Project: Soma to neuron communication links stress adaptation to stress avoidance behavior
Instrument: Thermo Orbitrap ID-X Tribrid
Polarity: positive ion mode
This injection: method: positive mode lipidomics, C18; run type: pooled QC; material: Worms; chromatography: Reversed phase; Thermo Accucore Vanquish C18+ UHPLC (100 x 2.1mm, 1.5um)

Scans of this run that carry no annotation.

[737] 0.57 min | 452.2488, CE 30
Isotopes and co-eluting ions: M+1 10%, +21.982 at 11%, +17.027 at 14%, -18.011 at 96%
432.8825[67]; 222.5054[56]; 168.4983[67]; 150.8869[51]; 128.6904[52]; 124.3303[50]; 97.2290[62]; 88.1121[100]

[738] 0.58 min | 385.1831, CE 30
253.1034[85]; 221.7943[65]; 193.9210[61]; 148.0739[58]; 123.0415[91]; 97.0654[100]; 59.0601[64]

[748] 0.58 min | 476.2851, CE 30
377.6889[72]; 200.9768[78]; 134.8659[65]; 103.0504[73]; 99.0440[88]; 97.0643[89]; 92.9851[71]; 59.0604[100]

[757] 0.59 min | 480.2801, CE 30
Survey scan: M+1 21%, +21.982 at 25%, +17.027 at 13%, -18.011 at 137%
123.9368[82]; 107.9450[66]; 99.0443[100]; 97.0638[69]

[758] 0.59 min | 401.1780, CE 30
196.9951[63]; 169.8701[45]; 88.1119[49]; 59.0603[100]

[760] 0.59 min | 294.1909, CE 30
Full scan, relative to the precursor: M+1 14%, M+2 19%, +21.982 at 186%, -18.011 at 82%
270.0332[99]; 240.9275[89]; 135.7726[88]; 131.6394[100]; 102.5699[94]

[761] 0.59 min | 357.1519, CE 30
209.0768[100]; 135.9578[71]; 123.0802[63]; 97.0650[65]; 67.8963[69]

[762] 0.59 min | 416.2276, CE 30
352.4138[32]; 337.7254[48]; 157.9293[33]; 88.1120[100]

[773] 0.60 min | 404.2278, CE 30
388.1116[35]; 345.1488[37]; 328.1185[29]; 157.0859[34]; 121.9857[36]; 118.0034[33]; 99.0441[41]; 97.0646[54]; 88.1121[100]

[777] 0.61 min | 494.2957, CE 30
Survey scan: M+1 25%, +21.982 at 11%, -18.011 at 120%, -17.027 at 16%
311.9340[69]; 99.0442[100]; 93.9004[75]; 88.1120[81]; 69.0272[69]

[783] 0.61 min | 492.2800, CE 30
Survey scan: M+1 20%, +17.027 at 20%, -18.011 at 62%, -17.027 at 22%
363.1737[100]; 235.8129[40]; 207.0674[42]; 161.9157[39]; 119.9739[41]; 97.0647[50]; 88.1120[86]; 74.0964[50]

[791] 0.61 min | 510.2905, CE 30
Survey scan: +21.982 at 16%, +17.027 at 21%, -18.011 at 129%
410.7982[92]; 298.8469[100]; 200.0566[80]; 131.6061[97]; 114.5798[77]; 102.8138[78]; 74.3211[84]; 74.2928[84]; 55.1738[84]

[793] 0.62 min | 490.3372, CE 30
123.0799[26]; 113.0591[23]; 89.0597[27]; 88.1121[100]

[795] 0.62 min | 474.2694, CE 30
466.2916[34]; 356.3508[36]; 307.1091[41]; 106.9206[39]; 102.1271[38]; 88.1121[100]

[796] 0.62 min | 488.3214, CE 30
275.2328[41]; 217.0885[41]; 124.0581[42]; 88.1118[100]; 59.0601[45]

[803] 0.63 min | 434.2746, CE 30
295.2550[34]; 113.0601[44]; 88.1121[100]; 74.0964[36]

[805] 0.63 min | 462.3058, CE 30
398.7319[31]; 262.2121[26]; 102.1278[46]; 101.0591[34]; 97.0645[67]; 88.1120[100]

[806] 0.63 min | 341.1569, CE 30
201.7866[72]; 151.8818[75]; 97.0647[100]; 95.8661[66]; 88.0966[74]

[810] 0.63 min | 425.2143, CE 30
425.2109[100]; 229.0816[60]; 208.8221[67]; 87.9243[58]

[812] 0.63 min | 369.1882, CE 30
369.1830[80]; 356.3763[79]; 182.0249[72]; 163.1122[84]; 159.8888[100]; 148.1367[70]; 123.0801[92]; 95.0853[71]

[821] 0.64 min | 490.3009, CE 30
382.3516[31]; 246.1338[100]; 221.0114[25]; 201.1901[26]; 139.0760[36]; 133.0860[50]; 123.1166[44]; 107.9964[29]; 102.1273[36]; 99.0440[43]; 97.0646[40]; 89.0602[60]; 88.1119[85]

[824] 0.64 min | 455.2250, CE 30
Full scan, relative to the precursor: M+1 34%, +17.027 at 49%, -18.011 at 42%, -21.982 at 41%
376.4569[70]; 156.0804[64]; 101.9125[68]; 88.1121[100]; 78.0593[70]; 55.9153[56]

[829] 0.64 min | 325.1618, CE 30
277.7661[50]; 169.0856[77]; 167.9901[44]; 123.0803[100]; 95.0850[61]; 57.0805[42]; 51.9104[45]

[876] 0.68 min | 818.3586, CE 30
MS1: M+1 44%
184.0733[56]; 173.0969[13]; 117.6472[6]; 113.0594[100]

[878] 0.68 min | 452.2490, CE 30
399.3628[57]; 280.2654[72]; 103.0390[66]; 102.1273[100]; 60.0806[76]

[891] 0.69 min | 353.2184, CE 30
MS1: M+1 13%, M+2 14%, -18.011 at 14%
353.2205[100]; 253.1291[87]; 213.0983[34]; 196.0722[38]; 132.8673[9]; 121.8710[10]; 60.0810[11]

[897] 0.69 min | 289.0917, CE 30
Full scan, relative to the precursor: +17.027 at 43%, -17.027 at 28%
145.0493[46]; 106.0866[63]; 102.1276[92]; 82.0802[48]; 60.0807[100]

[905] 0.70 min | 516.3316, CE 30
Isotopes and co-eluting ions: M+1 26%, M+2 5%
103.1228[5]; 102.1275[100]; 101.1072[3]; 60.0806[2]

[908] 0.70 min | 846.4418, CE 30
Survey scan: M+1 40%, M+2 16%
415.2120[12]; 231.8240[8]; 184.0733[58]; 135.0810[27]; 119.0855[100]

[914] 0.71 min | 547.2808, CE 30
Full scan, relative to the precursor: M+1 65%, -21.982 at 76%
461.2626[6]; 133.0756[100]; 132.1385[17]; 131.1177[5]

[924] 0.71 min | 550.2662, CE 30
510.2126[21]; 374.3000[24]; 192.7854[20]; 136.0616[100]

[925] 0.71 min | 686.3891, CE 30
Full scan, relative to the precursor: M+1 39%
284.5192[30]; 272.1857[100]; 184.0733[69]; 145.8481[23]; 101.4983[26]

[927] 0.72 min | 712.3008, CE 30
598.3073[33]; 434.0975[34]; 209.0595[86]; 194.2350[36]; 184.0736[100]; 148.8705[32]; 145.1570[30]; 136.0614[47]; 134.1189[35]; 109.1231[33]; 78.1087[29]

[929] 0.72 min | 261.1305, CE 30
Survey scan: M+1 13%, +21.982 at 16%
261.1318[100]; 230.5766[2]; 197.3140[2]; 168.2525[2]; 134.3581[1]; 99.2416[2]; 96.9214[4]; 62.2343[2]; 51.7157[2]

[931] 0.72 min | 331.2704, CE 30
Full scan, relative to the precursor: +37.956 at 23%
118.1223[14]; 102.1275[100]; 60.0808[30]

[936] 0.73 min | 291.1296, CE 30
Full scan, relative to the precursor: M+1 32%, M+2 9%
291.1292[100]; 159.0655[4]; 132.1383[3]; 123.1164[1]

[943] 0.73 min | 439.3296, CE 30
278.8031[99]; 243.4539[97]; 117.6721[100]; 96.2660[89]; 79.6271[87]

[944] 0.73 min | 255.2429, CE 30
255.2434[100]; 237.2289[6]; 237.1967[10]; 196.1710[6]; 156.1382[9]; 127.1110[6]; 104.9921[16]; 95.0850[7]; 83.0855[6]; 55.9309[5]

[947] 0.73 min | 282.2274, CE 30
133.0854[12]; 104.9921[42]; 89.0595[26]; 60.0807[100]

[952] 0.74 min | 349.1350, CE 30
349.1342[70]; 281.0621[4]; 268.0630[6]; 267.0603[100]; 176.1143[5]; 98.8764[5]; 72.9305[4]; 62.9815[23]; 60.0808[17]; 53.0794[4]

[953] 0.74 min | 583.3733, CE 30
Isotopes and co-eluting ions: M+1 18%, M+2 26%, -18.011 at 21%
170.1548[20]; 169.1700[100]; 169.1330[73]; 94.0656[10]

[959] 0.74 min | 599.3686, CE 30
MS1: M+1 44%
185.1644[100]; 185.1280[10]; 184.1683[8]; 146.1911[5]; 140.1434[6]

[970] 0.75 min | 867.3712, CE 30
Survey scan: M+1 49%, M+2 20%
454.1725[4]; 453.1672[100]

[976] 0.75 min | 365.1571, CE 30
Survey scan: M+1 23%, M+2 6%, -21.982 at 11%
365.1544[100]; 283.0354[30]; 104.9920[11]; 60.0808[9]

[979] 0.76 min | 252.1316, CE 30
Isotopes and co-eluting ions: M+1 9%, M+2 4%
252.2358[4]; 252.2024[3]; 252.1668[4]; 252.1322[100]

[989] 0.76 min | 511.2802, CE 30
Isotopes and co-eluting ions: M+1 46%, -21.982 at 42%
445.7173[10]; 381.7134[12]; 267.0597[36]; 207.9419[10]; 146.0929[10]; 97.0759[100]; 96.9190[11]

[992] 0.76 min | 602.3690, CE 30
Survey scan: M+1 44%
446.3627[31]; 222.7889[29]; 188.1650[100]; 129.0912[48]; 75.1063[30]

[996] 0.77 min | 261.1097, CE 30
239.9607[68]; 186.2053[57]; 130.0860[100]

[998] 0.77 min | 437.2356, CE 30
303.1196[100]

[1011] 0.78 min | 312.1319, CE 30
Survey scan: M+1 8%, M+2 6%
181.0466[88]; 159.0640[99]; 155.0311[100]

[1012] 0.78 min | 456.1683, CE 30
456.1714[100]; 253.1396[12]; 184.1695[21]; 182.1369[12]; 123.1166[17]; 102.0911[24]; 86.0962[13]

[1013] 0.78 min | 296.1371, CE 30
264.1316[96]; 209.1262[100]; 195.1100[73]; 173.1278[81]

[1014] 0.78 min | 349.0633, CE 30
298.7784[2]; 267.0606[9]; 185.1728[27]; 184.1694[100]; 84.0808[3]; 62.9816[2]; 60.0806[3]

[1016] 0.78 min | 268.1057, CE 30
250.2152[48]; 104.9923[100]; 103.0756[40]; 89.0598[73]; 64.0125[30]; 62.9818[39]; 59.0490[32]

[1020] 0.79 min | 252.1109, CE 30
144.9909[55]; 115.8879[59]; 59.0490[100]

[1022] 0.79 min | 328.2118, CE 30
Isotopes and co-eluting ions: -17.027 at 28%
272.9557[65]; 199.9726[67]; 89.0595[71]; 88.1116[71]; 72.0810[95]; 60.0805[100]; 52.0016[69]

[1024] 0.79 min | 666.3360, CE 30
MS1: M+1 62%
437.1936[34]; 252.1318[100]; 186.2349[5]; 184.0734[22]

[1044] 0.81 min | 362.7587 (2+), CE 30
585.3774[12]; 542.3490[5]; 541.3483[22]; 423.3222[4]; 362.7587[100]; 341.2421[9]; 313.2164[10]; 312.7146[24]; 292.6986[4]; 284.1858[5]; 258.1704[4]; 234.1775[6]; 220.1180[28]; 212.1644[12]; 202.1073[18]; 184.1698[4]; 171.1256[6]; 140.1430[10]; 128.1071[4]; 123.1166[26]; 102.0912[38]; 88.0755[9]

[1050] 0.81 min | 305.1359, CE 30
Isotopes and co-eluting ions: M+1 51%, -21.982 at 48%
140.8548[99]; 74.9066[100]

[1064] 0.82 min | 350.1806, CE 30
257.8552[19]; 230.8067[17]; 184.1685[86]; 60.0806[100]

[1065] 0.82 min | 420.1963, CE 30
303.7789[90]; 259.8948[88]; 115.0747[85]; 60.0807[100]

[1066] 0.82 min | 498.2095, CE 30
184.1688[91]; 83.0606[100]

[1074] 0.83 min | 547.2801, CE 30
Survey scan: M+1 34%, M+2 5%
134.0794[2]; 133.0759[100]
